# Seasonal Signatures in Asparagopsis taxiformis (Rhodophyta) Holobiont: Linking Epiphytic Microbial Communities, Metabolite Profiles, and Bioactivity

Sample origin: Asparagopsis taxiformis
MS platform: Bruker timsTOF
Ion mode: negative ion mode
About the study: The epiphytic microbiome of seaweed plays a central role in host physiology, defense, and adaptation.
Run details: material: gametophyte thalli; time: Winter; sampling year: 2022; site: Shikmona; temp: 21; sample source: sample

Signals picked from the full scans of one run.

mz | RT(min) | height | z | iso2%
246.8262 | 0.50 | 1.7e5 | - | -
434.6736 | 0.50 | 1.6e5 | - | -
128.8934 | 0.50 | 1.3e5 | - | -
436.6716 | 0.50 | 1.1e5 | - | -
432.6757 | 0.50 | 1.1e5 | - | -
344.7632 | 0.50 | 7.8e4 | - | -
342.7653 | 0.50 | 7.7e4 | - | -
204.9146 | 0.50 | 6.9e4 | - | -
206.9124 | 0.50 | 6.7e4 | - | -
173.2371 | 0.50 | 6.3e4 | - | -
218.8493 | 0.50 | 5.4e4 | - | -
220.9095 | 0.50 | 5.1e4 | - | -
192.9146 | 0.50 | 5.0e4 | - | -
294.7623 | 0.50 | 4.9e4 | - | -
284.8233 | 0.50 | 4.9e4 | - | -
346.7582 | 0.50 | 4.7e4 | - | -
222.9075 | 0.50 | 4.6e4 | - | -
414.6837 | 0.50 | 4.4e4 | - | -
490.6639 | 0.50 | 4.4e4 | - | -
488.6664 | 0.50 | 4.0e4 | - | -
164.9195 | 0.50 | 3.8e4 | - | -
466.7674 | 0.50 | 3.8e4 | - | -
173.2180 | 0.50 | 3.7e4 | 3 | -
166.9175 | 0.50 | 3.6e4 | - | -
130.8908 | 0.50 | 3.3e4 | - | -
150.9226 | 0.50 | 3.1e4 | - | -
268.8282 | 0.50 | 3.1e4 | - | -
270.8440 | 0.50 | 3.0e4 | - | -
430.6777 | 0.50 | 3.0e4 | - | -
412.6858 | 0.50 | 2.9e4 | - | -
148.9246 | 0.50 | 2.8e4 | - | -
438.6700 | 0.50 | 2.8e4 | - | -
416.6818 | 0.50 | 2.7e4 | - | -
220.8466 | 0.50 | 2.5e4 | - | -
282.8256 | 0.50 | 2.5e4 | - | -
286.8217 | 0.50 | 2.4e4 | - | -
462.6690 | 0.50 | 2.4e4 | - | -
486.6691 | 0.50 | 2.4e4 | - | -
240.8333 | 0.50 | 2.3e4 | - | -
292.7650 | 0.50 | 2.3e4 | - | -
